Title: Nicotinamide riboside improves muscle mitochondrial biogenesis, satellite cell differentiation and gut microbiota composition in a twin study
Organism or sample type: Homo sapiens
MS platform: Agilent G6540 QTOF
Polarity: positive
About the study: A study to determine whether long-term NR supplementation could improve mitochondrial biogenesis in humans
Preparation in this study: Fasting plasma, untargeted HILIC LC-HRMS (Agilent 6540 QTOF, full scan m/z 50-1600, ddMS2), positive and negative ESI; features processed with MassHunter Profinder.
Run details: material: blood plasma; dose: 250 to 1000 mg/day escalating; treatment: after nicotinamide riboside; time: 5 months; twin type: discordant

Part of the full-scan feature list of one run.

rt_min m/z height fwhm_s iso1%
1.01 343.296 9.8e3 4 21
1.01 725.557 3.9e3 5 44
1.01 715.574 3.7e3 6 45
1.02 703.576 2.8e5 6 39
1.03 482.405 4.3e3 46 -
1.04 701.561 1.5e5 6 40
1.05 286.202 8.1e4 4 16
1.05 61.039 4.2e4 3 -
1.05 121.072 7.0e3 2 -
1.05 184.073 4.6e3 7 -
1.07 689.559 2.6e4 5 38
1.07 687.544 3.1e3 6 35
1.07 180.066 2.8e3 3 -
1.08 675.544 9.6e4 5 38
1.09 673.529 2.3e4 4 43
1.10 414.301 1.2e4 3 34
1.11 432.312 1.6e4 4 28
1.11 360.275 1.3e4 3 21
1.11 661.529 4.2e3 4 44
1.12 142.122 5.3e3 5 -
1.12 494.359 4.6e3 4 -
1.13 647.512 1.1e4 4 38
1.13 450.322 6.1e3 4 23
1.13 358.259 4.8e3 4 23
1.13 220.119 3.9e3 3 -
1.14 120.065 4.5e3 4 -
1.14 645.497 3.3e3 5 42
1.15 139.050 7.4e3 3 -
1.16 508.376 8.6e3 4 29
1.16 146.980 4.0e3 16 8
1.17 260.186 2.9e4 3 15
1.17 192.159 1.8e4 4 11
1.17 452.394 2.7e3 154 -
1.18 506.361 8.2e3 4 28
1.18 550.387 3.2e3 4 38
1.19 568.340 3.3e4 4 32
1.19 144.982 8.0e3 16 10
1.19 619.481 3.6e3 4 44
1.20 494.360 4.5e3 4 30
1.21 544.340 6.5e4 4 30
1.21 546.354 3.0e4 4 -
1.21 548.368 4.2e3 5 27
1.22 524.372 2.7e5 4 26
1.22 595.349 1.3e4 6 40
1.22 1067.702 3.6e3 3 56
1.22 526.431 3.4e3 38 -
1.23 1045.718 1.1e4 3 58
1.23 1003.709 3.4e3 2 45
1.23 594.484 2.8e3 4 20
1.24 522.356 3.7e5 4 25
1.24 480.345 7.5e4 4 26
1.24 542.324 3.1e4 4 30
1.24 1043.702 9.8e3 4 54
1.24 1001.691 3.4e3 2 72
1.25 593.333 4.5e3 4 37
1.25 310.311 3.9e3 37 -
1.26 510.355 1.6e4 4 28
1.26 592.470 7.7e3 4 33
1.26 511.358 4.1e3 5 21
1.27 1041.686 9.6e3 6 61
1.27 118.122 3.9e3 3 -
1.27 198.128 2.9e3 38 -
1.27 591.317 2.7e3 5 49
1.28 520.341 4.2e5 4 27
1.28 508.341 3.9e3 4 35
1.29 1015.673 4.4e4 2 57
1.29 552.401 7.2e3 4 27
1.30 496.341 1.2e6 4 26
1.30 991.675 8.8e4 2 50
1.30 332.244 4.6e4 3 22
1.30 518.323 1.5e4 4 30
1.30 478.329 4.6e3 4 34
1.30 564.439 3.6e3 4 34
1.30 534.296 3.2e3 4 34
1.30 1013.656 3.1e3 3 55
1.31 1063.674 3.0e4 2 62
1.31 550.387 2.5e4 4 30
1.31 572.369 7.3e3 4 33
1.32 568.341 2.9e5 4 31
1.32 1039.673 2.0e4 2 55
1.32 538.388 6.3e3 4 36
1.32 989.658 3.5e3 3 42
1.32 1135.673 3.2e3 2 85
1.33 494.325 3.4e4 4 26
1.33 1019.704 1.8e4 2 53
1.33 1091.702 1.1e4 3 63
1.33 1111.671 7.6e3 2 57
1.33 1087.673 7.1e3 4 59
1.33 1113.685 5.0e3 2 47
1.33 566.322 3.0e3 3 22
1.33 272.186 2.9e3 3 28
1.34 544.341 4.1e5 4 30
1.34 482.325 8.0e3 4 27
1.34 1089.685 6.0e3 4 52
1.34 536.372 4.6e3 4 33
1.34 158.104 3.9e3 6 -
1.35 546.355 1.3e5 4 28
1.35 1067.703 2.7e4 4 54
1.35 289.047 1.1e4 5 14
1.36 114.066 2.3e6 4 5
1.36 524.372 1.3e6 4 28
1.36 227.126 1.1e6 3 9
1.36 86.071 1.1e4 4 -
1.36 59.060 3.2e3 5 -
1.38 1045.719 9.2e4 4 47
1.38 1065.686 1.9e4 4 56
1.38 158.154 3.5e3 4 -
1.38 504.345 3.4e3 4 29
1.39 522.356 2.2e6 4 27
1.39 542.325 2.0e5 4 29
1.39 1043.704 1.2e5 4 53
1.39 1063.672 2.2e4 3 56
1.39 246.171 1.8e4 6 15
1.40 510.357 1.1e5 3 28
1.40 468.308 2.0e4 3 24
1.40 1031.702 1.0e4 2 54
1.40 280.155 1.0e4 3 18
1.40 585.270 7.4e3 3 34
1.40 682.329 3.3e3 4 -
1.42 1041.689 1.5e5 2 48
1.42 1029.690 1.3e4 3 55
1.42 1061.657 1.2e4 3 62
1.42 1104.602 3.5e3 2 65
1.43 520.341 2.9e6 4 27
1.43 1039.674 2.0e5 2 52
1.43 1037.655 1.0e4 4 68
1.43 502.329 4.5e3 4 25
1.44 1015.675 4.6e5 3 57
1.44 1005.691 9.7e3 4 48
1.44 1535.003 3.8e3 3 77
1.44 1080.601 2.8e3 5 61
1.45 184.074 2.5e4 6 6
1.45 1511.003 8.8e3 3 81
1.45 125.000 5.3e3 6 -
1.45 1004.700 4.4e3 4 -
1.46 496.341 6.7e6 4 26
1.46 991.674 9.3e5 4 52
1.46 508.373 2.9e4 4 30
1.46 1487.004 1.4e4 3 81
1.46 478.329 1.1e4 4 27
1.46 166.063 2.8e3 6 -
1.47 1013.655 1.9e4 4 57
1.48 518.324 6.8e4 6 26
1.48 142.087 9.4e3 6 9
1.48 534.295 6.2e3 5 28
1.49 989.657 4.9e4 3 55
1.50 494.325 3.3e5 4 25
1.50 977.664 1.0e4 4 55
1.50 516.307 3.8e3 4 29
1.50 987.639 3.1e3 3 54
1.50 509.344 2.8e3 4 -
1.51 482.326 1.2e5 4 23
1.51 202.181 9.0e3 3 14
1.52 482.359 9.1e4 3 27
1.53 319.166 3.5e3 3 -
1.54 137.046 4.0e4 3 6
1.54 266.139 4.7e3 4 26
1.55 250.105 2.9e3 3 -
1.57 247.145 2.8e5 3 14
1.57 468.309 1.9e5 4 22
1.57 188.071 2.2e4 4 16
1.57 60.080 7.3e3 3 -
1.57 963.640 4.8e3 4 51
1.57 146.060 2.9e3 4 -
1.58 490.291 4.7e3 4 33
1.59 244.155 5.3e3 4 23
1.63 257.150 3.8e3 3 -
1.64 151.144 4.8e4 2 9
1.64 76.076 3.1e4 3 3
1.64 166.072 1.4e4 4 10
1.65 258.109 4.0e3 4 15
1.68 304.213 5.9e4 4 16
1.72 232.155 8.6e4 4 11
1.72 181.053 5.6e3 3 -
1.73 526.293 7.2e3 4 37
1.73 440.278 3.5e3 3 19
1.76 502.293 4.6e3 4 34
1.77 177.102 5.8e3 3 16
1.78 160.076 6.3e3 3 17
1.78 338.342 5.0e3 103 -
1.80 512.334 3.1e3 6 38
1.81 482.405 3.9e3 104 -
1.82 480.307 3.7e3 5 26
1.86 312.131 4.6e3 2 -
1.86 310.311 4.1e3 107 -
1.88 478.293 6.1e3 5 32
1.88 243.135 3.4e3 4 -
1.89 271.093 6.3e3 4 16
1.90 540.365 3.8e3 4 35
1.92 454.293 3.4e3 4 31
1.92 526.431 3.4e3 113 -
1.93 240.102 3.9e3 5 18
1.98 526.293 4.6e4 4 29
1.98 548.274 1.1e4 4 32
1.99 1051.575 2.7e3 4 66
2.01 228.196 2.8e3 61 -
2.02 502.293 2.9e4 4 29
2.02 352.165 3.8e3 4 20
2.03 524.274 7.0e3 4 33
2.04 512.335 2.8e4 6 27
